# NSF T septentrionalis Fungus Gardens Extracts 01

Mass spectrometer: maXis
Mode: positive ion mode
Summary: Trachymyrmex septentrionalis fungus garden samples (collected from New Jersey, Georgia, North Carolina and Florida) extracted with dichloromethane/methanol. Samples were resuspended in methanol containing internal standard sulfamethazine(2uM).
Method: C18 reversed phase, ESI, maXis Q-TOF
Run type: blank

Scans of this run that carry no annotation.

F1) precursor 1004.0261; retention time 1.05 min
strong (>30%): 943.991
medium (5-30%): 428.393 430.774 589.849 725.579 734.576 830.623 944.998
weak (<5%): 611.582 612.794 698.739 822.890 829.516 840.595 842.764 882.986 889.757 910.876

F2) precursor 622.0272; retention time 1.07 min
strong (>30%): 540.024 622.031
medium (5-30%): 206.967 317.947 355.197 371.927 395.967 404.953 411.986 414.959 424.822 453.840 458.021 477.995 527.184 541.031 542.867 543.143

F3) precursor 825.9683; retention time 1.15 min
strong (>30%): 183.061 311.015 466.770 494.900 504.094 519.664 526.846 543.996 547.053 581.925 582.687 588.691 632.094 642.766 651.862 657.871 675.928 823.012

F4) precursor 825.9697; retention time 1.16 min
strong (>30%): 825.959
medium (5-30%): 247.060 340.067 368.720 446.931 503.949 526.457 540.197 540.985 554.827 628.798 650.051 656.112 674.123 698.069 734.808 768.452 823.033

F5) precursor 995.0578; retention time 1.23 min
strong (>30%): 922.008 923.032
medium (5-30%): 191.005 225.109 488.787 496.113 594.014 619.021 652.109 653.582 700.836 712.345 724.780 806.789 861.114 923.003 924.004 924.056

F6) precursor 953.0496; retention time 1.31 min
strong (>30%): 922.007
medium (5-30%): 480.504 546.768 599.940 619.742 627.059 654.823 670.949 679.769 697.515 766.683 786.740 796.922 852.874 923.016
weak (<5%): 361.984 815.649

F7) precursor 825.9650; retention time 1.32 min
strong (>30%): 825.975
medium (5-30%): 193.047 380.050 434.900 474.829 499.182 499.895 516.654 525.188 567.469 567.895 608.855 617.581 644.698 654.919 692.907 769.055 823.016

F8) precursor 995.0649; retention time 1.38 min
strong (>30%): 922.004 923.025
medium (5-30%): 583.815 610.860 638.878 657.873 732.354 750.747 757.734 780.822 820.589 821.807 863.043 922.418 922.503 923.121 924.014 954.817

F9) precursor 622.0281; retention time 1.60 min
strong (>30%): 622.029
medium (5-30%): 236.986 311.971 333.956 394.057 456.010 484.398 500.990 540.004 541.009 558.014
weak (<5%): 365.132 368.943 378.972 413.942 455.980 456.880 471.495

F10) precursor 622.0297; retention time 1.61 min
strong (>30%): 622.033
medium (5-30%): 205.985 207.004 353.057 354.029 359.188 371.017 389.040 413.969 449.946 468.960 540.003 541.022 559.075
weak (<5%): 416.766 416.983 455.991 585.128

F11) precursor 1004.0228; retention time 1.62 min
strong (>30%): 943.995 945.000
medium (5-30%): 410.709 438.112 530.930 597.801 611.321 694.794 762.793 830.949
weak (<5%): 279.195 653.952 719.853 739.727 846.865 878.106 910.694 976.024

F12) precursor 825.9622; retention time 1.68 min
strong (>30%): 825.964
medium (5-30%): 338.908 434.910 444.907 478.770 504.802 509.063 620.795 634.668 648.499 653.058 677.021 693.937 750.085 807.936 822.016 822.060 823.019

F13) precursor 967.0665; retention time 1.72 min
strong (>30%): 922.006
medium (5-30%): 185.044 280.966 428.992 654.888 695.956 713.907 721.715 722.891 726.055 741.871 747.063 753.066 794.624 841.831 859.755 922.084 923.046

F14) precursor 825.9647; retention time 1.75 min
strong (>30%): 825.971
medium (5-30%): 506.779 518.971 556.905 594.844 595.096 603.655 606.810 616.003 616.858 624.864 636.963 639.927 649.840 651.210 668.086 676.715 822.163

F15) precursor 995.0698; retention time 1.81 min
strong (>30%): 922.006 923.007
medium (5-30%): 567.833 586.982 620.551 623.103 761.793 786.722 854.810 892.194 894.707 922.096

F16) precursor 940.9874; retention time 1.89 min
strong (>30%): 397.390 400.943 424.473 438.052 461.839 480.490 612.824 714.953 720.911 727.701 742.681 775.606 867.903 902.012
medium (5-30%): 503.853 648.741 649.259 808.812

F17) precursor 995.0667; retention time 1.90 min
strong (>30%): 922.009
medium (5-30%): 198.149 255.070 414.882 425.980 486.885 536.897 590.857 656.788 700.781 784.604 798.723 800.742 871.408 882.736 922.214 923.009 924.001

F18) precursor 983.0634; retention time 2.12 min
strong (>30%): 922.009 923.023
medium (5-30%): 249.111 924.024
weak (<5%): 167.029 221.083 536.795 545.259 678.815 684.892 707.862 740.639 740.936 764.612 810.606 864.620 866.006 891.161

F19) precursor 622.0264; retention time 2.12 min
strong (>30%): 622.031
medium (5-30%): 220.903 339.213 339.956 366.856 374.938 378.728 415.091 428.109 442.874 455.724 461.284 476.004 478.951 540.004 540.059 558.008 561.149

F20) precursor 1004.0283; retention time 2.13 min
strong (>30%): 943.991
medium (5-30%): 231.950 319.220 621.915 624.908 646.866 757.654 769.116 781.661 811.010 840.790 876.023 884.122 922.022 922.106 944.997 956.997 976.033

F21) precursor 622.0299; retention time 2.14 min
strong (>30%): 540.012 622.026
medium (5-30%): 248.985 269.930 322.965 363.803 393.966 401.028 402.965 426.903 456.002 477.866 484.943 485.196 526.968 538.006 540.833 541.029

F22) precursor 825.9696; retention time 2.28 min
strong (>30%): 175.033 285.063 297.195 448.889 464.819 508.019 551.942 556.931 577.864 629.089 636.934 649.750 702.054 822.003 823.065
medium (5-30%): 633.870 642.878 669.203

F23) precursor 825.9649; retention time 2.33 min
strong (>30%): 825.965
medium (5-30%): 325.216 380.861 513.778 540.882 548.708 548.936 564.904 584.978 616.243 629.760 637.855 665.842 681.111 685.006 693.979 700.951 734.772

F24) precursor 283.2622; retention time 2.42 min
strong (>30%): 183.121 200.196 215.085 243.178 264.989

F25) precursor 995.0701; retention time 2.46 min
strong (>30%): 922.008
medium (5-30%): 520.765 542.838 598.668 632.755 647.900 686.775 705.083 742.911 751.817 763.040 765.252 766.723 769.364 786.748 829.091 923.015 923.081

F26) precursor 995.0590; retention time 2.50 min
strong (>30%): 922.018 923.010
medium (5-30%): 325.123 328.182 536.839 545.960 594.675 622.564 648.814 724.894 744.689 771.031 816.678 818.825 823.868 864.999 882.866 924.069

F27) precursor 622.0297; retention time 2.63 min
strong (>30%): 622.036
medium (5-30%): 242.935 284.069 324.910 337.982 338.223 352.922 357.923 366.371 411.897 411.971 414.899 415.970 423.942 452.882 478.963 602.015 611.374

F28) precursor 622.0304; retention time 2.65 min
strong (>30%): 622.029
medium (5-30%): 227.925 238.987 258.881 291.948 337.206 368.970 393.959 414.970 455.987 475.997 484.550 505.031 540.004 541.006 559.012 575.162 598.281

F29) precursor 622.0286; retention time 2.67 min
strong (>30%): 622.030
medium (5-30%): 185.053 214.984 251.092 269.022 308.987 326.825 334.820 337.108 337.225 362.866 371.974 390.892 463.991 509.864 535.786 540.003 570.873

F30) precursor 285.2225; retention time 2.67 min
strong (>30%): 199.110 237.967 279.125

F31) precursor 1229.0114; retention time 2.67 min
strong (>30%): 1229.013
medium (5-30%): 323.994 331.214 720.174 788.679 806.835 873.973 886.629 888.810 892.640 935.742 944.009 1001.648 1015.564 1068.700 1097.024 1149.055 1160.651

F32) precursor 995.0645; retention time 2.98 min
strong (>30%): 922.011
medium (5-30%): 573.030 623.717 634.953 659.066 668.671 702.997 704.809 722.657 752.931 804.892 806.060 833.710 866.511 873.688 920.500 923.008 923.683

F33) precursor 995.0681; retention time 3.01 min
strong (>30%): 922.013
medium (5-30%): 267.123 658.994 683.893 692.902 708.872 712.430 739.920 756.868 762.808 781.915 830.029 845.907 852.736 881.982 923.006 924.045 943.667

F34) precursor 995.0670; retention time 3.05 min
strong (>30%): 922.015
medium (5-30%): 385.429 446.977 470.085 502.932 601.924 651.120 715.045 789.995 812.677 902.578 922.102 922.419 922.792 922.927 923.016 924.589 980.647

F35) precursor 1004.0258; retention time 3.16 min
strong (>30%): 943.995
medium (5-30%): 266.929 308.886 440.225 536.956 581.158 581.800 611.920 634.663 704.891 719.827 728.819 749.878 751.718 780.831 800.948 834.024 944.982

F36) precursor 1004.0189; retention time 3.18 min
strong (>30%): 943.988 944.992
medium (5-30%): 301.141 491.907 546.504 552.866 593.767 630.995 659.005 664.835 690.215 757.953 844.175 886.727 922.009 945.964 946.995 952.670

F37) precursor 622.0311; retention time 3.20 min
strong (>30%): 622.031
medium (5-30%): 284.988 289.940 298.215 320.111 346.903 357.860 362.943 396.888 398.980 415.979 420.870 455.991 476.000 477.990 481.036 539.999 558.010

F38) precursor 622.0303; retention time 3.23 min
strong (>30%): 622.030
medium (5-30%): 264.929 280.885 302.975 316.881 356.924 359.979 401.054 420.859 428.819 477.986 479.173 481.565 487.993 540.008 558.019
weak (<5%): 493.734 577.090

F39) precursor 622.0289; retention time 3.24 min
strong (>30%): 622.032
medium (5-30%): 217.087 312.191 338.019 376.957 389.017 405.979 425.971 472.053 480.120 540.004 558.020 563.195
weak (<5%): 229.916 411.018 415.060 450.812 452.768

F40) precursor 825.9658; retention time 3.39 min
strong (>30%): 825.964
medium (5-30%): 376.721 446.938 461.958 536.726 542.045 555.962 556.962 568.853 572.937 577.632 596.651 646.211 668.955 691.094 693.958 700.808 821.964

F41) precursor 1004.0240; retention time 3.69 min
strong (>30%): 943.989
medium (5-30%): 399.975 419.022 466.041 476.217 549.715 596.872 676.403 717.740 723.910 727.836 764.957 805.117 922.012 925.880 926.999 944.108 944.984

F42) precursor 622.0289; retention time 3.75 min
strong (>30%): 622.029
medium (5-30%): 262.971 277.009 292.025 392.832 409.791 455.980 464.920 472.002 475.994 477.991 480.949 513.908 522.928 540.005 540.038 558.018
weak (<5%): 413.973

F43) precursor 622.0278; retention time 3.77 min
strong (>30%): 622.028
medium (5-30%): 265.940 269.934 331.109 354.728 380.940 411.499 427.778 432.957 436.921 461.927 479.317 490.010 504.889 522.806 540.026 558.047 603.295

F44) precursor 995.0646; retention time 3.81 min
strong (>30%): 922.018
medium (5-30%): 206.086 212.921 432.821 586.223 594.943 630.248 650.501 698.923 730.960 742.238 756.365 779.584 780.846 795.016 811.565 923.001 924.058

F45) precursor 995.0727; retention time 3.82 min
strong (>30%): 922.004 923.009
medium (5-30%): 256.867 268.918 517.914 607.406 713.968 718.106 731.244 738.082 746.862 775.872 796.627 822.758 853.833 879.869 920.981 925.015

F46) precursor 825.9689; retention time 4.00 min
strong (>30%): 825.960
medium (5-30%): 276.820 338.114 351.894 371.988 468.789 539.021 551.174 568.784 584.739 589.858 599.123 600.641 649.985 693.956 708.913 807.426 823.024

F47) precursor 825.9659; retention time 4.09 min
strong (>30%): 825.962
medium (5-30%): 226.125 324.905 333.978 414.185 458.912 474.009 475.955 518.692 552.775 568.919 589.805 600.702 612.957 631.589 664.065 676.763 740.976

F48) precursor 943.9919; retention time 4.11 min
strong (>30%): 943.999
medium (5-30%): 438.853 458.864 507.498 572.041 576.867 587.948 628.844 676.752 683.258 699.855 718.175 730.597 749.867 771.736 796.991 840.736 847.949

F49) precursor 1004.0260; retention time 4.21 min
strong (>30%): 943.987
medium (5-30%): 223.055 275.949 486.223 502.822 521.263 628.635 648.931 690.914 780.853 806.769 828.908 831.977 922.020 924.937 944.994 945.043 947.003

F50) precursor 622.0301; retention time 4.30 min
strong (>30%): 622.032
medium (5-30%): 232.946 285.112 287.939 312.919 326.878 351.959 409.913 413.982 415.967 455.020 466.918 470.988 489.073 540.009 558.021 608.218 620.050

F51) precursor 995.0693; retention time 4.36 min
strong (>30%): 922.002 923.016
medium (5-30%): 175.037 384.983 485.499 508.790 516.964 522.957 539.022 690.533 753.150 779.803 787.701 788.866 801.858 826.133 858.643 955.968

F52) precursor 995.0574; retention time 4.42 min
strong (>30%): 922.011
medium (5-30%): 365.102 416.903 502.017 503.705 530.497 552.982 706.777 717.138 764.842 802.707 812.738 852.763 852.872 891.215 923.016 924.049 924.264

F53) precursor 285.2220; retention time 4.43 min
strong (>30%): 203.051 204.850 218.996 226.104 228.015 241.034 243.173 244.175 248.993 261.025 265.077 283.207
medium (5-30%): 268.938

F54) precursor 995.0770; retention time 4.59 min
strong (>30%): 922.006
medium (5-30%): 244.093 412.068 439.802 525.869 529.171 565.290 666.715 714.848 719.611 798.887 799.882 807.968 812.786 850.065 881.943 910.402 924.000

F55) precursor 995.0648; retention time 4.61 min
strong (>30%): 922.013
medium (5-30%): 185.046 378.424 473.978 480.375 589.488 640.812 668.901 681.671 731.940 735.701 748.215 824.697 830.788 875.127 876.995 923.008 941.224

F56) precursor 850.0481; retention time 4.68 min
strong (>30%): 808.004
medium (5-30%): 423.276 502.913 604.897 675.987 735.711 737.867 780.657 808.996 809.135 814.022
weak (<5%): 434.157 470.975 542.929 582.031 623.091 647.502 804.508

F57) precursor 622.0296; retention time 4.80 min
strong (>30%): 622.023
medium (5-30%): 210.936 225.117 235.914 256.080 289.946 337.108 339.218 350.897 358.233 412.814 445.037 452.432 455.993 477.988 496.987 540.005 557.575

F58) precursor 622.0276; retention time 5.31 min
strong (>30%): 622.029
medium (5-30%): 207.032 219.169 247.934 262.993 268.926 294.833 349.023 428.963 432.915 435.163 450.693 467.732 483.238 494.040 502.703 510.845 540.005

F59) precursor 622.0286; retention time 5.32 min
strong (>30%): 622.029
medium (5-30%): 202.119 290.940 348.926 360.052 376.909 389.211 393.987 398.745 424.891 448.789 461.984 476.056 477.999 491.918 502.950 504.713 540.003

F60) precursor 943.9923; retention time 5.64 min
strong (>30%): 943.985
medium (5-30%): 274.936 351.098 400.760 536.046 540.835 554.068 584.180 658.830 663.861 668.894 682.639 683.617 722.833 742.764 748.982 761.331 786.898

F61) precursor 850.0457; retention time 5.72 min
strong (>30%): 808.010
medium (5-30%): 300.263 304.955 354.948 373.091 386.959 521.455 579.985 587.498 631.031 656.967 660.841 668.654 750.886 751.981 808.156 809.004 811.159

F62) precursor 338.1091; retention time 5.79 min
strong (>30%): 181.101 189.001 221.096 233.929 270.151 284.080 321.206 336.249
medium (5-30%): 285.912

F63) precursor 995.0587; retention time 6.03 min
strong (>30%): 922.007
medium (5-30%): 234.042 276.973 401.875 428.744 493.001 503.052 529.985 624.059 683.871 743.161 778.810 792.968 819.236 839.843 868.809 923.009 937.841

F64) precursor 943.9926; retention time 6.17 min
strong (>30%): 943.989
medium (5-30%): 178.943 241.132 251.236 329.249 420.376 424.476 495.074 496.541 553.292 557.104 648.996 682.627 738.108 809.317 847.764 925.033 942.271

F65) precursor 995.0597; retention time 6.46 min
strong (>30%): 922.009
medium (5-30%): 173.084 320.241 391.828 408.215 410.828 498.185 547.803 556.997 562.977 578.858 606.534 655.056 766.246 778.870 783.236 906.497 929.092

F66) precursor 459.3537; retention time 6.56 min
strong (>30%): 459.356
medium (5-30%): 280.921 332.955 347.014 443.112 444.749 456.525
weak (<5%): 229.070 318.896 328.802 349.969 441.302

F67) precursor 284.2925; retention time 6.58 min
strong (>30%): 284.294
medium (5-30%): 195.065 207.060 230.947 242.247

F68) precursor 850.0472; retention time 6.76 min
strong (>30%): 808.007
medium (5-30%): 247.088 271.226 383.991 389.867 435.254 474.864 565.021 636.209 809.002 810.011 823.047 831.413
weak (<5%): 192.952 276.140 313.262 523.461 543.262

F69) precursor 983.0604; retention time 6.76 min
strong (>30%): 922.000
medium (5-30%): 254.824 330.155 436.754 506.963 546.899 640.454 686.743 691.857 744.869 777.006 822.977 833.788 834.882 918.418 923.003 966.588 980.974

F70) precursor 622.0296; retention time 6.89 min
strong (>30%): 622.032
medium (5-30%): 247.237 248.935 257.079 337.103 341.876 391.311 402.840 404.998 406.773 410.981 436.346 458.886 520.305 523.477 540.013 619.365 619.465

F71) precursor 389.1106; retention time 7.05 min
strong (>30%): 223.063 225.044 299.060
medium (5-30%): 202.884 207.035 208.029 224.065 225.074 226.045 227.021 227.044 260.074 266.996 267.999 281.052 300.066 301.130 370.083

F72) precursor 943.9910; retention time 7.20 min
strong (>30%): 682.626 943.988
medium (5-30%): 238.082 343.159 361.848 480.478 578.945 594.148 605.189 616.781 680.341 707.996 718.284 747.287 789.515 793.372 814.487 866.557

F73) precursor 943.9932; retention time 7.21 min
strong (>30%): 943.998
medium (5-30%): 203.084 221.005 352.996 353.300 464.664 521.308 527.255 553.327 627.281 663.329 682.631 683.630 716.365 747.821 773.476 819.977 939.767

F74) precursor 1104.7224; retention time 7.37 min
strong (>30%): 680.653 682.634 683.637
medium (5-30%): 551.501 642.671 664.636 665.628 666.645 684.649 685.647 696.260 725.403 812.373 822.700 842.331 843.326 907.101 924.687
